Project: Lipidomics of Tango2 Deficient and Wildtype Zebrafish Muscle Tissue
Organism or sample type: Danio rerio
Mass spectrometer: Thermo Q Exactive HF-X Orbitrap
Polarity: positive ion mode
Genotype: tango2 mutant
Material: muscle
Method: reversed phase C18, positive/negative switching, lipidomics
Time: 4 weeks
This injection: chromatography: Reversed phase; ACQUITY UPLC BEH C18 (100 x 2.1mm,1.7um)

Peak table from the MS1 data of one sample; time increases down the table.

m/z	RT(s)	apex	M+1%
1587.229	686	7.5e6	-
578.660	686	7.1e6	-
524.371	686	7.0e6	-
679.433	686	5.6e6	-
1516.168	686	5.0e6	121
511.243	686	3.4e6	-
504.345	686	3.3e6	-
1544.180	686	3.3e6	-
826.573	687	4.8e7	46
794.625	687	3.8e7	-
902.667	687	1.4e7	52
751.524	687	1.3e7	38
1780.329	687	8.1e6	118
804.593	687	6.1e6	-
805.657	687	4.8e6	-
767.504	687	4.6e6	-
780.638	687	2.5e6	-
625.518	688	1.1e7	42
1547.255	688	1.0e7	-
799.642	688	7.8e6	-
642.548	688	6.9e6	-
699.595	688	5.4e6	-
1014.696	688	5.3e6	-
968.707	688	4.5e6	-
665.511	689	7.4e6	37
1566.182	689	6.9e6	110
609.594	689	5.1e6	-
647.501	689	4.6e6	-
830.571	689	3.2e6	-
264.269	691	3.6e7	18
808.585	691	2.8e7	49
833.651	691	2.2e7	68
836.578	691	1.5e7	-
735.610	691	1.5e7	29
781.622	691	1.5e7	-
716.560	691	1.4e7	43
566.551	691	1.3e7	-
1592.166	691	1.1e7	85
771.553	691	1.1e7	-
754.620	691	1.1e7	45
667.567	691	9.7e6	49
387.290	691	8.1e6	-
810.640	691	7.1e6	-
392.293	691	6.7e6	-
765.647	691	6.5e6	-
333.279	691	6.2e6	-
690.624	691	5.7e6	-
801.560	691	4.7e6	-
922.770	691	4.5e6	73
690.544	691	3.9e6	-
294.316	691	3.3e6	-
588.533	692	3.1e7	-
662.572	692	1.4e7	46
645.545	692	1.4e7	50
774.638	692	1.2e7	50
667.528	692	1.2e7	47
530.530	692	1.1e7	46
367.321	692	6.0e6	-
806.651	692	5.5e6	-
363.290	692	5.1e6	-
643.567	692	4.9e6	-
604.503	692	4.3e6	-
575.540	692	2.3e6	-
565.517	692	2.1e6	-
495.266	692	1.9e6	-
682.655	692	1.9e6	-
772.586	693	3.0e7	42
631.567	693	2.1e7	41
642.603	693	1.9e7	46
657.486	693	1.2e7	49
624.593	693	1.1e7	37
648.557	693	9.1e6	-
653.513	693	8.4e6	47
631.530	693	8.1e6	42
1806.335	693	7.8e6	114
1561.166	693	5.5e6	-
1524.137	693	4.4e6	-
757.559	693	3.5e6	-
873.699	693	1.9e6	-
627.537	695	3.8e7	48
335.258	695	3.5e7	24
1024.735	695	1.7e7	68
1056.684	695	1.5e7	69
655.566	695	1.4e7	-
327.290	695	1.3e7	25
649.516	695	1.2e7	43
1764.291	695	1.1e7	129
537.488	695	7.6e6	37
644.565	695	5.2e6	-
1199.092	695	5.1e6	-
261.221	695	4.9e6	-
939.851	695	3.4e6	-
1530.150	695	2.4e6	-
1872.506	695	1.9e6	-
1492.134	696	4.3e7	84
589.519	696	2.3e7	39
720.554	696	2.0e7	39
626.514	696	1.8e7	-
579.535	696	1.8e7	40
563.504	696	1.7e7	41
569.541	696	1.6e7	-
848.654	696	1.5e7	58
629.512	696	1.3e7	44
594.567	696	1.2e7	-
624.557	696	1.1e7	43
609.529	696	9.4e6	-
345.327	696	7.8e6	-
764.642	696	6.6e6	-
588.558	696	6.5e6	-
1514.117	696	5.7e6	-
598.541	696	5.5e6	-
308.295	696	5.0e6	-
1518.149	696	4.2e6	87
1526.149	696	4.1e6	-
1542.146	696	3.8e6	-
771.582	696	3.4e6	-
1534.180	696	3.0e6	-
784.529	696	2.9e6	-
645.488	696	2.6e6	-
301.152	696	2.5e6	-
665.462	696	2.4e6	-
1355.373	696	2.1e6	-
768.552	697	3.0e7	40
837.686	697	2.8e7	52
639.571	697	9.9e6	45
603.497	697	9.1e6	-
769.589	697	8.4e6	-
752.581	697	8.1e6	-
325.274	697	7.9e6	-
719.544	697	7.1e6	-
712.585	697	5.2e6	-
714.589	697	5.1e6	-
695.561	697	3.9e6	-
268.264	697	3.4e6	-
441.321	697	2.5e6	-
805.680	699	3.6e7	48
870.659	699	1.2e7	45
649.542	699	5.9e6	-
845.652	699	5.3e6	53
896.675	699	3.8e6	-
888.646	699	3.6e6	-
385.274	700	4.4e7	27
707.502	700	2.8e7	49
626.587	700	2.1e7	53
675.555	700	1.8e7	49
830.653	700	1.7e7	39
311.237	700	1.1e7	-
738.626	700	6.5e6	-
791.663	700	6.4e6	42
293.227	700	5.0e6	-
650.607	700	4.0e6	-
644.599	700	3.4e6	-
804.592	701	1.3e7	50
787.670	701	1.3e7	-
835.606	701	1.2e7	-
863.703	701	5.4e6	62
693.582	701	5.2e6	-
639.535	701	4.9e6	-
661.517	701	4.7e6	-
768.592	701	2.7e6	-
548.505	701	2.2e6	-
825.685	703	4.6e7	49
831.696	703	3.5e7	57
562.557	703	1.8e7	41
361.274	703	1.2e7	25
387.290	703	1.1e7	-
768.637	703	8.3e6	47
281.296	703	7.1e6	-
278.285	703	5.8e6	-
819.636	703	5.1e6	-
586.553	703	3.3e6	-
586.577	703	3.1e6	-
615.535	703	3.0e6	-
847.668	703	2.8e6	-
623.503	703	2.8e6	-
849.690	703	2.3e6	-
780.591	704	4.2e7	48
310.311	704	3.2e7	19
852.649	704	2.9e7	54
282.280	704	2.8e7	21
824.615	704	1.9e7	48
587.549	704	1.2e7	-
808.633	704	9.3e6	57
309.327	704	9.1e6	-
756.636	704	8.4e6	49
483.369	704	5.7e6	-
389.306	704	3.3e6	-
697.578	704	3.3e6	-
836.656	704	3.2e6	-
721.597	704	2.8e6	-
614.587	704	2.6e6	-
571.576	704	2.6e6	-
772.623	705	3.4e7	-
638.610	705	3.1e7	42
818.673	705	2.7e7	53
813.686	705	2.1e7	53
856.632	705	8.8e6	60
821.652	705	6.3e6	-
620.598	705	6.1e6	38
550.557	705	3.4e6	-
